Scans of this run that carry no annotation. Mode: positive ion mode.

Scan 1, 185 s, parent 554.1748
554.1813 , 17 | 519.1404 , 7 | 420.1796 , 7
371.1012 , 100 | 355.0699 , 81 | 297.0852 , 8
281.0504 , 19 | 266.9982 , 18 | 223.0620 , 27
207.0316 , 12

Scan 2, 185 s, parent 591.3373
574.3352 , 59 | 574.3135 , 100 | 573.4557 , 55
533.3475 , 86 | 531.2639 , 49 | 337.2318 , 63
307.2514 , 43 | 295.2307 , 66 | 161.1308 , 53
59.0628 , 85

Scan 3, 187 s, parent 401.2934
384.2941 , 10 | 383.3222 , 16 | 341.0960 , 64
323.2483 , 6 | 323.2281 , 100 | 312.2888 , 9
157.0919 , 8 | 89.1108 , 5 | 88.1132 , 12
59.0681 , 10

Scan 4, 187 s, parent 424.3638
424.3623 , 74 | 407.3383 , 17 | 383.2424 , 5
371.3313 , 5 | 364.2596 , 9 | 325.2862 , 6
323.2260 , 100 | 239.1498 , 46 | 237.1496 , 10
177.1091 , 8

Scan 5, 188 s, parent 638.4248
638.4236 , 100 | 621.3087 , 32 | 593.3674 , 13
585.4640 , 9 | 582.2667 , 4 | 582.2383 , 10
553.2595 , 11 | 543.0513 , 6 | 527.0006 , 4
59.0629 , 10

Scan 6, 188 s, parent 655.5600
655.5578 , 24 | 638.3095 , 100 | 637.2960 , 3
619.4296 , 4 | 595.4294 , 4 | 595.3937 , 3
582.2474 , 32 | 526.1831 , 7 | 311.1263 , 2
59.0644 , 3

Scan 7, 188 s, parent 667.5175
667.5176 , 100 | 607.4954 , 37 | 415.2788 , 1
383.2466 , 4 | 323.2265 , 35 | 309.2112 , 22

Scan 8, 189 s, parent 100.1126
100.1141 , 83 | 83.0871 , 79 | 55.0575 , 100
53.0431 , 4

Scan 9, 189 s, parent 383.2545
383.2549 , 56 | 323.2256 , 100

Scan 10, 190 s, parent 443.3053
383.2822 , 4 | 383.2459 , 19 | 341.2371 , 2
323.2257 , 100 | 309.2112 , 19

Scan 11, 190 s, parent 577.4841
577.4848 , 100 | 559.4698 , 63 | 541.4461 , 5
532.2823 , 5 | 523.4461 , 6 | 463.3760 , 5
449.3617 , 8 | 435.3416 , 6 | 419.3896 , 9
405.3713 , 10

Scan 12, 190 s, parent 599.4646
599.4623 , 100 | 582.3858 , 3 | 581.4493 , 1
546.4993 , 1 | 321.2415 , 1 | 221.1802 , 9
220.1775 , 19 | 219.1742 , 18 | 204.1494 , 1
195.0966 , 1

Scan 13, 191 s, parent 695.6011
695.5989 , 27 | 635.4575 , 3 | 580.5358 , 4
351.3087 , 100 | 350.3073 , 3

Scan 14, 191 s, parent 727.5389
727.5394 , 12 | 667.5181 , 100 | 607.4956 , 24
443.2676 , 17 | 383.2520 , 9 | 323.2255 , 15
309.2091 , 14

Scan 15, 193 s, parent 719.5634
701.4511 , 3 | 675.4990 , 3 | 675.4720 , 3
659.3557 , 3 | 659.2885 , 100 | 574.3931 , 2
413.2673 , 69 | 329.2408 , 16 | 301.1410 , 6
184.0755 , 5

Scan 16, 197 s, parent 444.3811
444.3784 , 100 | 427.3721 , 2 | 427.3083 , 3
384.2357 , 1 | 381.3696 , 1 | 324.2287 , 8
315.1799 , 2 | 310.2076 , 1 | 185.1170 , 1
59.0632 , 39

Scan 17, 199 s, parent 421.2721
421.2714 , 100 | 404.3465 , 15 | 386.3356 , 29
338.9685 , 14 | 300.9898 , 7 | 256.9951 , 10
253.2485 , 5 | 240.9937 , 6 | 169.0261 , 93
113.0000 , 22

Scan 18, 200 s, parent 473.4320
473.4321 , 45 | 414.2669 , 4 | 413.2669 , 100
353.2333 , 6 | 301.1382 , 7 | 88.1132 , 45
59.0637 , 11

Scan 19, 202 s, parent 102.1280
102.1299 , 100 | 60.0846 , 28 | 60.0480 , 71

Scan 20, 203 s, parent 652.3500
652.3514 , 100 | 650.3071 , 3 | 635.3955 , 1
635.3101 , 3 | 635.2834 , 3 | 592.3920 , 3
527.2076 , 2 | 261.1080 , 1 | 145.0674 , 1
88.1137 , 12

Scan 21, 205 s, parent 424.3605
424.3611 , 100 | 407.3583 , 13 | 407.3402 , 45
389.2627 , 19 | 239.1487 , 76 | 177.1159 , 9
149.0208 , 7 | 133.0864 , 20 | 89.0621 , 10
88.1166 , 7

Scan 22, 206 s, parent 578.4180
578.4150 , 100 | 560.4775 , 20 | 560.3901 , 7
543.1672 , 4 | 542.4627 , 3 | 533.2827 , 4
518.3266 , 4 | 414.2694 , 8 | 184.0728 , 10
165.0866 , 3

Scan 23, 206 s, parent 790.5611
790.5573 , 100 | 772.5482 , 26 | 754.5215 , 1
184.0729 , 17

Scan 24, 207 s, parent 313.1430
313.1463 , 52 | 239.0733 , 4 | 235.9389 , 4
205.0875 , 35 | 157.1026 , 4 | 151.0828 , 4
149.0240 , 100 | 91.0561 , 82 | 84.0849 , 2

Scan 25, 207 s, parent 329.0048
329.0069 , 98 | 253.0025 , 52 | 251.0032 , 17
176.9880 , 12 | 174.9922 , 70 | 98.9854 , 100
80.9820 , 4

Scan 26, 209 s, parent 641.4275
641.4235 , 91 | 582.4017 , 15 | 582.3829 , 14
581.3992 , 12 | 581.3312 , 17 | 581.2538 , 11
458.3969 , 28 | 448.3872 , 21 | 413.2668 , 20
219.1744 , 100

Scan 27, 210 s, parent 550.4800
550.4754 , 100 | 533.4521 , 60 | 533.2812 , 80
515.4400 , 24 | 491.2556 , 9 | 490.2571 , 81
318.1161 , 18 | 317.1044 , 13 | 120.0896 , 11
119.0839 , 15

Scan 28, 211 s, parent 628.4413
593.1627 , 16 | 568.3708 , 19 | 568.3062 , 19
568.2607 , 16 | 557.4702 , 22 | 435.3775 , 100
413.2657 , 18 | 371.1057 , 23 | 355.0666 , 36
238.1543 , 20

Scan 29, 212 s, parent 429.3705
429.3736 , 41 | 341.0168 , 100 | 324.9849 , 9
207.0331 , 7 | 165.0908 , 53 | 147.0652 , 11
103.1337 , 5 | 102.1290 , 7 | 88.1145 , 11
73.0481 , 10

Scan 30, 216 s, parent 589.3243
589.3256 , 100 | 571.4704 , 2 | 494.1001 , 2
477.0536 , 2 | 416.0460 , 2 | 413.2642 , 2
327.9672 , 2 | 326.9649 , 2 | 135.0625 , 2
59.0630 , 14

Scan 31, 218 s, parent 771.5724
771.5690 , 24 | 672.3406 , 4 | 413.2661 , 100
381.3028 , 5 | 301.1428 , 2

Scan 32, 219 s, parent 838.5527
838.5533 , 100 | 820.5450 , 15 | 802.5450 , 1
780.5282 , 1 | 779.4789 , 2 | 184.0745 , 11
124.9980 , 1

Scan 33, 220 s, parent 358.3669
358.3668 , 100 | 341.0938 , 83 | 340.3603 , 5
313.1375 , 4 | 298.3121 , 39 | 265.0654 , 3
229.0434 , 4 | 228.0909 , 5 | 167.0878 , 2
88.1146 , 3

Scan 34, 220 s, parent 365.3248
365.3229 , 100 | 347.3188 , 3 | 282.9767 , 2
203.0505 , 1 | 88.1148 , 1 | 84.0827 , 2
59.0625 , 1

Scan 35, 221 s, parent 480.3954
480.3967 , 100 | 445.3629 , 5 | 420.2408 , 3
90.1222 , 4 | 89.1176 , 20 | 89.0833 , 2
88.1135 , 65

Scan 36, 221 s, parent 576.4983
576.4985 , 71 | 559.4687 , 100 | 558.4497 , 4
541.4560 , 9 | 531.2721 , 5 | 523.4555 , 5
523.4310 , 4 | 447.3433 , 5 | 305.2468 , 6
279.2325 , 55

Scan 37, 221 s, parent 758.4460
758.4414 , 100 | 740.5150 , 9 | 657.3104 , 8
654.3762 , 14 | 503.1150 , 10 | 184.0737 , 88
124.9989 , 5 | 88.1093 , 9

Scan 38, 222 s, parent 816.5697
816.5686 , 100 | 799.3577 , 1 | 799.3195 , 1
798.5587 , 18 | 781.3322 , 1 | 676.4565 , 1
665.2743 , 2 | 665.2579 , 1 | 185.0791 , 1
184.0722 , 11

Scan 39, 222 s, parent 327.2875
327.2863 , 40 | 309.2769 , 40 | 253.1406 , 11
251.0528 , 9 | 251.0016 , 100 | 215.0226 , 26
174.9910 , 69 | 153.0714 , 10 | 152.0609 , 15
98.9847 , 88

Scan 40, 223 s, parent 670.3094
670.3112 , 27 | 653.3592 , 10 | 653.2816 , 100
597.2167 , 31 | 541.1595 , 12 | 100.1140 , 4

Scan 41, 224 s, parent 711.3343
711.3333 , 100 | 616.0721 , 20 | 616.0401 , 8
600.0374 , 39 | 599.0303 , 10 | 538.0162 , 66
537.0272 , 20 | 197.0765 , 14 | 136.0639 , 11
135.0620 , 23

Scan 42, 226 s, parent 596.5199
579.4995 , 43 | 579.2628 , 100 | 561.4899 , 70
543.4766 , 19 | 533.4823 , 6 | 525.4593 , 9
523.1993 , 22 | 515.4861 , 11 | 467.1459 , 13
102.1304 , 9

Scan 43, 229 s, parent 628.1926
628.1929 , 75 | 445.1196 , 31 | 429.0889 , 16
371.1022 , 100 | 355.0702 , 97 | 341.0184 , 19
281.0513 , 21 | 266.9988 , 22 | 223.0636 , 26
207.0321 , 9

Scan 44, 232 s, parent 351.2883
351.2854 , 100 | 333.2831 , 2 | 309.2119 , 2
309.1870 , 3 | 290.9525 , 4 | 272.9899 , 2
268.1373 , 6 | 197.1291 , 2 | 180.0826 , 4
127.0910 , 2

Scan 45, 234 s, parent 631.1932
631.1913 , 100 | 448.1197 , 20 | 374.0995 , 50
373.0996 , 43 | 372.1009 , 40 | 371.1015 , 16
358.0674 , 45 | 357.0677 , 40 | 356.0706 , 34
355.0695 , 16

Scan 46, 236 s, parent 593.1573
489.0493 , 5 | 371.0956 , 21 | 355.0683 , 100
281.0410 , 16 | 266.9903 , 46 | 223.0626 , 15
147.0649 , 9 | 73.0528 , 4

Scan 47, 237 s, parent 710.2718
710.2706 , 100 | 675.1093 , 7 | 615.0639 , 16
599.0317 , 22 | 587.0328 , 2 | 537.0172 , 42
525.0167 , 3 | 197.0772 , 6 | 135.0627 , 14
100.1133 , 17

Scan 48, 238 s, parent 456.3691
456.3657 , 53 | 439.3443 , 100 | 421.3348 , 8
396.2872 , 11 | 395.3498 , 10 | 377.3385 , 8
361.3013 , 8 | 351.3305 , 43 | 333.3159 , 28
315.3017 , 16

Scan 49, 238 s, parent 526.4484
526.4453 , 100 | 509.4109 , 3 | 431.0590 , 2
415.0384 , 4 | 413.2619 , 3 | 341.0211 , 1
327.2054 , 3 | 136.0489 , 4 | 133.0873 , 2
88.1140 , 50

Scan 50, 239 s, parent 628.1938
628.1943 , 67 | 593.1614 , 8 | 445.1185 , 23
429.0895 , 13 | 371.1011 , 100 | 355.0682 , 99
341.0183 , 16 | 281.0506 , 19 | 266.9983 , 19
223.0637 , 22

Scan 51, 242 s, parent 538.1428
538.1357 , 37 | 521.1135 , 28 | 503.1097 , 10
431.0872 , 11 | 415.0358 , 11 | 299.0627 , 12
297.0840 , 23 | 281.0508 , 100 | 223.0630 , 60
207.0315 , 41

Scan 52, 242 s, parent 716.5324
716.5309 , 100 | 699.3719 , 6 | 656.4079 , 3
620.3940 , 3 | 565.3025 , 3 | 503.2809 , 3
391.2786 , 7 | 326.3410 , 11 | 177.0919 , 13
149.0244 , 4

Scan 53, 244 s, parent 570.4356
570.4362 , 100 | 553.4833 , 9 | 535.4734 , 8
517.4532 , 7 | 507.4841 , 3 | 489.4698 , 11
471.4531 , 1 | 371.2105 , 9 | 177.0912 , 52
133.0645 , 3

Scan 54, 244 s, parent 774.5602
774.5602 , 43 | 756.5507 , 100 | 184.0731 , 20

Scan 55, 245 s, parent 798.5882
780.5513 , 15 | 408.3102 , 3 | 391.2847 , 100
279.1591 , 9 | 261.1494 , 4 | 184.0726 , 4
167.0345 , 7 | 149.0236 , 23 | 113.1334 , 2

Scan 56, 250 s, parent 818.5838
818.5883 , 100 | 800.5790 , 16 | 759.4543 , 4
635.4584 , 2 | 428.2802 , 1 | 184.0734 , 11
125.0008 , 1

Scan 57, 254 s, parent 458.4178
458.4221 , 64 | 441.3214 , 26 | 441.2931 , 3
423.4169 , 5 | 398.2976 , 100 | 397.3030 , 8
155.0317 , 13 | 132.1411 , 4 | 102.1343 , 3
88.1125 , 55

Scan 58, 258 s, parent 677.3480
677.3461 , 100 | 617.4449 , 9 | 617.3813 , 2
617.1849 , 12 | 617.0989 , 2 | 616.1812 , 2
579.5455 , 2 | 576.4034 , 2 | 184.0710 , 2
59.0627 , 7

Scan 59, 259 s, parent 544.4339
544.4354 , 100 | 527.1272 , 11 | 509.3254 , 4
488.2393 , 6 | 429.3712 , 5 | 413.2717 , 9
184.0774 , 5 | 167.9964 , 4 | 165.0905 , 28
116.0694 , 9

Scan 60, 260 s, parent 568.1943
568.1924 , 100 | 519.1364 , 78 | 503.1070 , 39
415.0390 , 24 | 371.1027 , 61 | 355.0708 , 56
297.0846 , 18 | 281.0504 , 73 | 267.0018 , 17
237.0823 , 37

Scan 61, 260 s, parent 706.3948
706.3997 , 100 | 689.5011 , 3 | 688.5397 , 6
621.4259 , 5 | 621.3995 , 3 | 429.0835 , 5
415.3157 , 2 | 413.2658 , 4 | 184.0711 , 19
88.1132 , 22

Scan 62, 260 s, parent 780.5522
780.5474 , 100 | 762.5556 , 4 | 762.5145 , 5
721.4849 , 3 | 721.4631 , 2 | 639.5060 , 3
621.4742 , 3 | 597.5192 , 4 | 399.2585 , 2
184.0708 , 10

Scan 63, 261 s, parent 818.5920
818.5872 , 100 | 800.5742 , 17 | 759.4568 , 1
718.4987 , 1 | 678.4660 , 1 | 184.0727 , 13

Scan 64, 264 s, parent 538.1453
538.1453 , 40 | 521.1178 , 40 | 503.1068 , 10
415.0336 , 4 | 299.0606 , 14 | 297.0827 , 12
281.0512 , 100 | 223.0635 , 91 | 207.0318 , 50
191.0027 , 3

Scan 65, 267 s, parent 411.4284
393.3717 , 8 | 338.3520 , 9 | 324.3338 , 20
324.3152 , 9 | 150.0269 , 9 | 109.1011 , 29
88.1136 , 100 | 74.0990 , 26 | 69.0737 , 8
67.0582 , 11

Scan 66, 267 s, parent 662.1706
662.1761 , 49 | 555.0995 , 11 | 551.0624 , 8
489.0573 , 100 | 477.0522 , 20 | 462.9874 , 5
400.9863 , 100 | 343.0667 , 9 | 147.0651 , 6
135.0624 , 5

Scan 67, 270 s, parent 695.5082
695.5066 , 100 | 636.4362 , 26 | 635.3688 , 1
580.5364 , 9 | 512.4432 , 17 | 74.0982 , 1

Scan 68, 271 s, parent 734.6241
734.6270 , 48 | 415.3077 , 2 | 397.2924 , 100
396.2942 , 2 | 396.0266 , 2 | 285.1674 , 10
173.0415 , 3 | 155.0320 , 2

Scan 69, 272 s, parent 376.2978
376.2961 , 100 | 374.2675 , 7 | 359.3350 , 9
359.2139 , 5 | 341.3099 , 12 | 316.2019 , 2
267.2630 , 3 | 256.9708 , 2 | 255.9634 , 5
88.1152 , 3

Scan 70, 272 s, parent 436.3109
419.3149 , 6 | 419.1664 , 20 | 391.2845 , 100
376.2888 , 76 | 374.2802 , 7 | 279.1649 , 16
261.1442 , 8 | 167.0335 , 16 | 149.0231 , 77
113.1338 , 5

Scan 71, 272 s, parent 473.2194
473.2223 , 52 | 417.1595 , 100 | 413.2657 , 4
361.0965 , 10 | 305.0333 , 5 | 229.0038 , 3
210.9937 , 3 | 165.0312 , 4 | 147.1169 , 3
147.0209 , 11

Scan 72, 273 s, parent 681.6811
681.6891 , 21 | 621.4167 , 7 | 621.3117 , 100
565.2471 , 16 | 509.1836 , 20 | 453.1234 , 6
344.3503 , 58 | 335.1782 , 5 | 271.2063 , 3
223.0513 , 3

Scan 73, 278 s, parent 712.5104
712.5114 , 100 | 694.3569 , 17 | 644.3026 , 3
643.2944 , 6 | 643.2687 , 5 | 621.3134 , 17
565.2276 , 4 | 355.0640 , 2 | 89.1169 , 8
88.1134 , 24

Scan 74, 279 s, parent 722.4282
722.4274 , 100 | 720.1221 , 1 | 623.3161 , 1
621.3102 , 17 | 565.2509 , 1 | 509.1852 , 1
102.1292 , 30 | 101.1135 , 1 | 100.1135 , 1
60.0833 , 1

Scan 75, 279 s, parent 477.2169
477.2150 , 5 | 417.1587 , 100 | 361.0971 , 37
335.1760 , 52 | 305.0342 , 14 | 279.1150 , 25
271.2053 , 19 | 243.1741 , 4 | 223.0516 , 15
215.1430 , 9

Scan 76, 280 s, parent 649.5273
649.5234 , 100 | 647.4485 , 1 | 632.5024 , 1
589.3983 , 4 | 184.0711 , 38

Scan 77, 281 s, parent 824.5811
824.5748 , 88 | 806.5649 , 100 | 764.3599 , 2
704.3054 , 6 | 184.0719 , 25

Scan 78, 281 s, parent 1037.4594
1037.4564 , 30 | 1007.3917 , 3 | 622.3190 , 3
621.3058 , 100 | 565.2455 , 14 | 509.1786 , 11
417.1540 , 15 | 400.2560 , 3 | 399.2458 , 4
335.1764 , 5

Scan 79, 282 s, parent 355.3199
338.3408 , 100 | 337.3105 , 12 | 321.3198 , 13
303.3037 , 6 | 267.2697 , 2 | 267.0020 , 9
163.1433 , 3 | 149.1314 , 3 | 128.1063 , 2
95.0856 , 3

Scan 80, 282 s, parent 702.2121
702.2126 , 100 | 667.1731 , 17 | 445.1197 , 51
429.0881 , 55 | 371.1013 , 67 | 355.0700 , 74
341.0175 , 35 | 281.0507 , 25 | 266.9984 , 16
223.0634 , 19

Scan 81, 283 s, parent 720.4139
720.4125 , 100 | 718.1107 , 1 | 621.3062 , 12
565.2520 , 1 | 509.1812 , 1 | 184.0730 , 1
100.1134 , 13 | 83.0871 , 1

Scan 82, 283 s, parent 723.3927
622.3139 , 100 | 621.3055 , 19 | 566.2534 , 5
510.1872 , 6 | 509.1849 , 3 | 103.1318 , 13
102.1289 , 60

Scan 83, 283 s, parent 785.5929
785.5848 , 100 | 767.5713 , 18 | 725.3091 , 4
725.2761 , 3 | 643.2913 , 13 | 612.0301 , 2
461.9430 , 1 | 460.9595 , 2 | 185.0780 , 2
184.0736 , 23

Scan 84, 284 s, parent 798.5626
798.5618 , 100 | 780.5505 , 93 | 184.0733 , 28

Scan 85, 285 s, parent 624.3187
624.3193 , 100 | 568.2543 , 16 | 567.2543 , 5
512.1922 , 18 | 511.1902 , 13 | 510.1864 , 3
456.1339 , 4 | 455.1282 , 5 | 336.1815 , 2
224.0562 , 3

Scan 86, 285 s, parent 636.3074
636.3033 , 74 | 621.3319 , 36 | 621.2981 , 79
619.3107 , 59 | 619.2858 , 100 | 507.1678 , 5
184.0740 , 3

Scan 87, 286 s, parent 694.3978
694.3984 , 100 | 621.3093 , 20 | 579.5345 , 12
565.2507 , 1 | 509.1853 , 2 | 453.1268 , 1
271.2074 , 1 | 184.0738 , 1 | 74.0983 , 10

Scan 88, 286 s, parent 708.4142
708.4124 , 100 | 706.1559 , 4 | 621.3077 , 1
88.1139 , 56

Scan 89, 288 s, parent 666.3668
666.3669 , 100 | 621.3090 , 87 | 565.2469 , 7
509.1847 , 10 | 453.1231 , 2 | 433.1534 , 2
335.1764 , 2

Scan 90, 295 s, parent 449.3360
449.3372 , 100 | 350.3408 , 10 | 59.0633 , 62

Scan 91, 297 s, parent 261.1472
226.1897 , 45 | 201.1130 , 11 | 201.0433 , 16
200.0556 , 11 | 160.0309 , 28 | 159.9711 , 19
141.0391 , 100 | 98.9744 , 37 | 82.9943 , 27

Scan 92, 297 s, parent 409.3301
409.3341 , 28 | 392.2871 , 91 | 280.1627 , 16
279.1569 , 7 | 262.1549 , 5 | 168.0375 , 8
167.0344 , 16 | 150.0268 , 57 | 149.0237 , 100
113.1337 , 5

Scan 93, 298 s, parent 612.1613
612.1639 , 100 | 595.1373 , 27 | 371.1021 , 44
355.0714 , 91 | 299.0614 , 11 | 297.0825 , 39
281.0522 , 94 | 266.9996 , 20 | 223.0650 , 23
207.0344 , 13

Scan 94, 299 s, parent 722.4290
722.4262 , 100 | 662.2649 , 1 | 621.3063 , 2
611.0463 , 1 | 607.5641 , 1 | 549.0074 , 1
460.9517 , 2 | 184.0711 , 1 | 102.1288 , 17
100.1149 , 1

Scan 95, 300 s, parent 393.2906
393.2935 , 91 | 281.1680 , 19 | 280.1629 , 9
169.0391 , 11 | 168.0368 , 27 | 167.0318 , 12
151.0288 , 69 | 150.0270 , 92 | 149.0227 , 100
71.0902 , 5

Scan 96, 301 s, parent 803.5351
785.5837 , 69 | 413.2653 , 100 | 301.1422 , 2
185.0758 , 2 | 184.0743 , 13

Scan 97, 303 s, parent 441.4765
441.4780 , 30 | 423.3868 , 12 | 423.3374 , 5
383.3313 , 12 | 354.3731 , 9 | 354.2049 , 3
321.2148 , 6 | 88.1137 , 100 | 88.0745 , 3
57.0691 , 3

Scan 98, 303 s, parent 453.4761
453.4810 , 100 | 393.3104 , 9 | 354.3717 , 63
353.2010 , 13 | 239.1541 , 11 | 184.0749 , 12
102.1267 , 25 | 100.1134 , 57 | 88.1129 , 15
59.0640 , 18

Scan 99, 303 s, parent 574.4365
557.4365 , 18 | 557.3299 , 18 | 473.1941 , 17
402.4106 , 46 | 334.2820 , 56 | 165.0907 , 10
146.0558 , 100 | 100.1144 , 15 | 88.1102 , 22

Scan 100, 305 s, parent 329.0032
252.9958 , 31 | 250.9997 , 20 | 176.9849 , 16
174.9920 , 47 | 139.0173 , 4 | 98.9846 , 100
80.9737 , 7

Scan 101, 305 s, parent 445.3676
445.3703 , 100 | 428.3669 , 34 | 427.3565 , 5
307.2937 , 14 | 289.2804 , 3 | 231.1344 , 3
165.0953 , 3 | 164.0885 , 3 | 139.0785 , 7
81.0728 , 3

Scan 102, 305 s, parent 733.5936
733.5880 , 21 | 675.5438 , 100 | 184.0727 , 28

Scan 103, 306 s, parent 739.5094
698.5370 , 16 | 698.5079 , 21 | 697.5190 , 42
680.4329 , 100 | 639.4489 , 10 | 638.4578 , 13
616.4217 , 10 | 556.4816 , 29 | 556.4621 , 15
413.2714 , 39

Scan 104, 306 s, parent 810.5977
810.5976 , 100 | 792.5853 , 32 | 792.5446 , 3
752.5189 , 54 | 750.4706 , 9 | 750.4337 , 1
698.5255 , 3 | 697.5241 , 5 | 638.4517 , 2
184.0750 , 21

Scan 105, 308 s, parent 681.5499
681.5493 , 100 | 639.3231 , 4 | 622.4772 , 25
621.3116 , 25 | 583.2603 , 2 | 565.2445 , 5
509.1867 , 4 | 498.4871 , 14 | 474.4655 , 3
468.4752 , 3

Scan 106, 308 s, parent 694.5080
694.5182 , 100 | 664.9822 , 12 | 579.5339 , 94
492.4697 , 6 | 474.4620 , 2 | 253.2464 , 6
88.1152 , 2 | 74.0979 , 2

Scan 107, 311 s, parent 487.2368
487.2368 , 42 | 417.1585 , 100 | 361.0923 , 8
305.0404 , 2 | 305.0220 , 2 | 229.0029 , 8
210.9889 , 4 | 147.0173 , 10 | 97.0778 , 3
88.1134 , 2

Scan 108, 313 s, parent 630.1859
630.1893 , 100 | 571.3752 , 8 | 445.1260 , 6
429.0880 , 7 | 371.1019 , 65 | 355.0714 , 65
281.0512 , 17 | 266.9994 , 17 | 223.0635 , 22
207.0338 , 9

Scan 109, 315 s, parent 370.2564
370.2573 , 100 | 361.2523 , 25 | 353.3448 , 4
264.2780 , 2 | 262.2736 , 2 | 262.2532 , 16
222.0217 , 10 | 162.9482 , 24 | 118.9213 , 6
100.1120 , 3

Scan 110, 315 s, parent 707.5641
707.5661 , 100 | 705.3291 , 1 | 648.4907 , 24
634.3525 , 1 | 524.4998 , 13 | 518.4825 , 1
500.4769 , 2 | 494.4875 , 2 | 280.2649 , 1

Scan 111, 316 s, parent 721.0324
721.0320 , 100 | 718.7383 , 1 | 691.4968 , 10
680.4235 , 1 | 519.4974 , 5 | 518.4869 , 7
501.4835 , 5 | 500.4794 , 8 | 280.2677 , 1
262.2568 , 2

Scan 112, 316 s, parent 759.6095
701.5574 , 100 | 184.0735 , 29

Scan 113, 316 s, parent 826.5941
826.5889 , 89 | 808.5822 , 100 | 436.3454 , 2
184.0734 , 22

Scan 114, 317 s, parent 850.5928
850.5900 , 100 | 832.5822 , 67 | 791.5027 , 3
667.5275 , 2 | 667.4693 , 2 | 184.0732 , 13

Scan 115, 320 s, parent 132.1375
132.1401 , 100 | 115.1359 , 2 | 115.0869 , 17
114.1298 , 6 | 90.0931 , 5 | 90.0575 , 3
86.0984 , 67 | 74.0603 , 3 | 58.0685 , 10
55.0356 , 3

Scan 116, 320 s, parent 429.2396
429.2428 , 100 | 341.0149 , 6 | 217.1565 , 4
205.1283 , 5 | 179.1127 , 3 | 165.0926 , 91
163.1114 , 3 | 149.0960 , 4 | 137.0953 , 4
88.1147 , 7

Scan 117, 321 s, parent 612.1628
612.1644 , 100 | 595.1350 , 10 | 373.0789 , 6
371.1031 , 11 | 355.0702 , 79 | 297.0823 , 41
281.0508 , 78 | 266.9986 , 10 | 223.0624 , 18
207.0330 , 11

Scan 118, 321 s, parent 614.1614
614.1597 , 100 | 597.1394 , 20 | 357.0692 , 51
356.0686 , 16 | 355.0683 , 23 | 299.0747 , 21
297.0802 , 19 | 283.0494 , 34 | 282.0520 , 17
281.0517 , 36

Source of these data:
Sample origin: Rattus norvegicus
Study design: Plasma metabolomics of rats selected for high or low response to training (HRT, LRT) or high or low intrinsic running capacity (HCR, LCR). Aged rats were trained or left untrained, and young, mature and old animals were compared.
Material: plasma
Method: RP LC-QTOF
Study: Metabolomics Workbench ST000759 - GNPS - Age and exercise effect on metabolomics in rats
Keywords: Metabolomics Workbench, ST000759, MS analysis
